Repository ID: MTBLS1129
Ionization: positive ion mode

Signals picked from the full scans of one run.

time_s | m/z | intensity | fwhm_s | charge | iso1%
257 | 171.992 | 2.7e3 | 102 | - | -
257 | 282.903 | 3.5e3 | 10 | - | -
258 | 202.216 | 8.9e3 | 2 | - | -
258 | 278.024 | 3.1e3 | 3 | - | -
258 | 249.918 | 2.7e3 | 8 | - | -
258 | 260.925 | 2.7e3 | 14 | - | -
258 | 782.562 | 2.7e3 | 9 | - | -
259 | 758.567 | 4.1e3 | 69 | - | -
259 | 289.926 | 2.6e3 | 12 | - | -
259 | 70.013 | 3.1e3 | 102 | - | -
259 | 163.074 | 2.9e3 | 3 | - | -
259 | 302.926 | 2.5e3 | 48 | - | -
259 | 274.968 | 2.3e3 | 3 | - | -
259 | 115.960 | 3.9e3 | 8 | - | -
260 | 255.010 | 3.6e3 | 91 | - | -
260 | 104.008 | 3.3e3 | 8 | - | -
260 | 273.955 | 3.8e3 | 6 | - | -
260 | 188.917 | 2.9e3 | 20 | - | -
260 | 241.976 | 2.4e3 | 3 | - | -
261 | 218.974 | 3.7e3 | 11 | - | -
261 | 199.187 | 7.6e3 | 101 | - | -
261 | 202.013 | 3.1e3 | 84 | - | -
261 | 255.942 | 1.3e4 | 2 | - | -
261 | 231.904 | 6.0e3 | 2 | - | -
261 | 761.587 | 4.0e3 | 12 | - | -
262 | 141.000 | 9.9e3 | 107 | - | -
262 | 301.075 | 3.2e3 | 11 | - | -
262 | 236.999 | 5.8e3 | 3 | - | -
262 | 249.915 | 2.6e3 | 6 | - | -
262 | 125.037 | 2.6e3 | 17 | - | -
262 | 232.203 | 3.3e3 | 2 | - | -
263 | 732.551 | 3.0e3 | 21 | 1 | 45
263 | 231.907 | 6.7e3 | 14 | - | -
263 | 225.911 | 2.9e3 | 17 | - | -
263 | 412.282 | 2.7e3 | 2 | - | -
263 | 759.567 | 2.7e3 | 18 | - | -
264 | 90.526 | 4.4e3 | 14 | - | -
264 | 784.581 | 2.7e3 | 48 | - | -
264 | 244.225 | 2.6e3 | 2 | - | -
264 | 168.561 | 2.4e3 | 6 | - | -
264 | 245.135 | 5.2e3 | 2 | - | -
264 | 323.083 | 3.3e3 | 3 | - | -
264 | 163.073 | 3.5e3 | 3 | - | -
265 | 782.572 | 3.0e3 | 3 | - | -
265 | 156.984 | 2.3e3 | 14 | - | -
265 | 216.098 | 6.3e3 | 3 | - | -
265 | 218.974 | 3.8e3 | 6 | - | -
265 | 761.590 | 3.6e3 | 3 | - | -
265 | 217.104 | 3.0e3 | 8 | - | -
266 | 177.951 | 4.6e3 | 49 | - | -
266 | 257.975 | 4.4e3 | 10 | - | -
266 | 169.045 | 3.7e3 | 127 | - | -
266 | 126.989 | 4.9e3 | 15 | - | -
266 | 278.027 | 3.2e3 | 7 | - | -
266 | 236.073 | 2.7e3 | 6 | - | -
266 | 210.183 | 5.1e3 | 3 | - | -
266 | 245.914 | 2.4e3 | 2 | - | -
266 | 168.565 | 2.3e3 | 39 | - | -
268 | 129.978 | 4.2e3 | 138 | - | -
268 | 329.159 | 2.9e3 | 3 | - | -
268 | 273.955 | 4.0e3 | 5 | - | -
269 | 218.151 | 7.1e3 | 126 | - | -
269 | 273.951 | 3.6e3 | 3 | - | -
269 | 233.077 | 2.3e3 | 30 | - | -
269 | 104.008 | 3.3e3 | 9 | - | -
269 | 260.925 | 2.6e3 | 2 | - | -
269 | 274.965 | 2.5e3 | 12 | - | -
270 | 249.918 | 2.6e3 | 10 | - | -
270 | 810.597 | 2.5e3 | 4 | - | -
270 | 761.592 | 4.2e3 | 2 | - | -
270 | 298.037 | 3.2e3 | 4 | - | -
270 | 289.921 | 2.5e3 | 4 | - | -
270 | 272.936 | 9.2e3 | 2 | - | -
270 | 603.532 | 3.4e3 | 18 | - | -
270 | 229.139 | 3.7e3 | 35 | - | -
270 | 236.073 | 3.1e3 | 3 | - | -
270 | 192.138 | 2.4e3 | 3 | - | -
271 | 231.907 | 8.6e3 | 17 | - | -
271 | 273.955 | 7.9e3 | 2 | - | -
271 | 216.950 | 3.4e3 | 67 | - | -
271 | 100.115 | 2.8e3 | 2 | - | -
271 | 154.004 | 2.9e3 | 155 | - | -
272 | 255.945 | 1.6e4 | 24 | - | -
272 | 353.143 | 3.7e3 | 2 | - | -
272 | 282.903 | 3.6e3 | 10 | - | -
272 | 603.538 | 3.4e3 | 5 | 1 | 47
272 | 181.121 | 4.7e3 | 3 | - | -
272 | 297.876 | 2.3e3 | 15 | - | -
273 | 236.999 | 6.2e3 | 23 | - | -
273 | 273.951 | 3.6e3 | 3 | - | -
273 | 761.592 | 3.9e3 | 3 | - | -
273 | 758.561 | 3.6e3 | 3 | - | -
273 | 56.966 | 3.4e3 | 134 | - | -
273 | 289.927 | 2.3e3 | 4 | - | -
274 | 255.942 | 1.3e4 | 3 | - | -
274 | 90.526 | 4.5e3 | 5 | - | -
274 | 552.262 | 3.2e3 | 2 | - | -
274 | 557.218 | 6.1e3 | 2 | 1 | 31
274 | 245.914 | 2.4e3 | 8 | - | -
274 | 249.918 | 2.9e3 | 8 | - | -
274 | 788.613 | 2.4e3 | 21 | - | -
275 | 261.110 | 5.2e3 | 6 | - | -
275 | 173.928 | 2.8e3 | 156 | - | -
275 | 139.018 | 7.5e3 | 129 | - | -
275 | 257.979 | 3.6e3 | 3 | - | -
276 | 732.550 | 3.2e3 | 12 | - | -
276 | 256.954 | 3.8e3 | 16 | - | -
276 | 278.024 | 2.9e3 | 2 | - | -
276 | 260.925 | 2.7e3 | 13 | - | -
276 | 274.968 | 2.3e3 | 2 | - | -
277 | 289.927 | 2.6e3 | 5 | - | -
277 | 216.086 | 2.3e3 | 8 | - | -
278 | 367.136 | 7.5e3 | 3 | - | -
279 | 125.037 | 2.4e3 | 7 | - | -
279 | 603.532 | 3.7e3 | 10 | - | -
279 | 219.899 | 3.5e3 | 2 | - | -
279 | 204.888 | 2.5e3 | 26 | - | -
279 | 250.177 | 1.1e4 | 7 | - | -
279 | 96.961 | 3.1e3 | 121 | - | -
280 | 273.951 | 3.6e3 | 2 | - | -
280 | 301.075 | 5.2e3 | 40 | - | -
280 | 137.987 | 2.9e3 | 99 | - | -
280 | 90.526 | 4.8e3 | 3 | - | -
280 | 399.769 | 4.4e3 | 10 | - | -
281 | 761.585 | 4.4e3 | 12 | - | -
281 | 362.190 | 3.2e3 | 2 | - | -
281 | 272.933 | 9.7e3 | 26 | - | -
281 | 245.914 | 2.4e3 | 6 | - | -
281 | 82.014 | 6.9e3 | 153 | - | -
281 | 219.896 | 3.6e3 | 3 | - | -
281 | 273.955 | 3.6e3 | 8 | - | -
281 | 225.911 | 3.5e3 | 11 | - | -
282 | 126.102 | 3.5e3 | 122 | - | -
282 | 271.188 | 1.2e4 | 2 | - | -
282 | 249.915 | 2.4e3 | 2 | - | -
282 | 229.939 | 2.3e3 | 6 | - | -
283 | 126.990 | 5.5e3 | 53 | - | -
283 | 167.548 | 5.1e3 | 32 | - | -
283 | 289.927 | 2.7e3 | 11 | - | -
283 | 236.070 | 2.4e3 | 7 | - | -
283 | 344.210 | 2.3e3 | 2 | - | -
283 | 225.195 | 8.4e3 | 3 | - | -
283 | 239.962 | 8.4e3 | 3 | - | -
283 | 90.507 | 4.7e3 | 7 | - | -
283 | 261.110 | 3.9e3 | 2 | - | -
283 | 223.063 | 2.8e3 | 2 | - | -
284 | 126.994 | 5.2e3 | 5 | - | -
284 | 308.123 | 3.0e3 | 2 | - | -
285 | 257.979 | 3.7e3 | 7 | - | -
285 | 239.966 | 9.1e3 | 73 | - | -
285 | 176.554 | 4.6e3 | 84 | - | -
285 | 241.976 | 2.7e3 | 5 | - | -
285 | 156.041 | 1.0e4 | 297 | 2 | 18
285 | 168.024 | 4.6e3 | 124 | - | -
286 | 134.117 | 5.7e3 | 209 | - | -
286 | 147.035 | 4.9e3 | 116 | - | -
286 | 278.027 | 3.4e3 | 17 | - | -
286 | 215.092 | 5.7e3 | 55 | - | -
287 | 167.549 | 5.0e3 | 115 | - | -
287 | 359.289 | 5.5e3 | 2 | - | -
287 | 206.190 | 3.5e3 | 2 | - | -
287 | 399.767 | 4.1e3 | 4 | - | -
288 | 217.107 | 2.3e3 | 2 | - | -
288 | 385.080 | 7.5e3 | 2 | 1 | 21
288 | 260.925 | 2.9e3 | 3 | - | -
288 | 315.099 | 2.9e3 | 3 | - | -
289 | 255.942 | 1.3e4 | 5 | - | -
289 | 290.945 | 4.7e3 | 125 | - | -
289 | 399.773 | 4.2e3 | 3 | - | -
289 | 282.903 | 3.9e3 | 9 | - | -
290 | 355.262 | 5.2e3 | 2 | 1 | 27
291 | 236.999 | 5.8e3 | 12 | - | -
291 | 257.979 | 3.6e3 | 4 | - | -
291 | 732.550 | 3.0e3 | 18 | - | -
291 | 245.917 | 2.6e3 | 14 | - | -
292 | 282.907 | 3.5e3 | 1 | - | -
292 | 309.130 | 3.4e3 | 3 | - | -
292 | 343.294 | 2.6e3 | 3 | - | -
292 | 365.274 | 3.0e3 | 3 | - | -
292 | 240.229 | 2.4e3 | 3 | - | -
292 | 229.945 | 2.3e3 | 5 | - | -
293 | 278.024 | 2.8e3 | 2 | - | -
293 | 219.896 | 3.7e3 | 13 | - | -
293 | 229.139 | 3.8e3 | 7 | - | -
293 | 241.976 | 2.5e3 | 3 | - | -
294 | 788.617 | 2.6e3 | 12 | - | -
294 | 350.140 | 4.4e3 | 3 | - | -
294 | 256.259 | 3.0e3 | 2 | - | -
294 | 171.138 | 3.3e3 | 2 | - | -
294 | 399.774 | 4.4e3 | 5 | - | -
294 | 245.914 | 2.4e3 | 8 | - | -
295 | 225.911 | 3.7e3 | 15 | - | -
295 | 117.958 | 2.3e3 | 7 | - | -
295 | 216.086 | 2.3e3 | 3 | - | -
295 | 301.284 | 3.5e3 | 2 | - | -
296 | 208.943 | 7.6e3 | 173 | - | -
296 | 399.767 | 4.4e3 | 10 | 2 | 46
296 | 318.299 | 3.4e3 | 2 | - | -
296 | 218.974 | 3.2e3 | 9 | - | -
296 | 219.899 | 3.9e3 | 7 | - | -
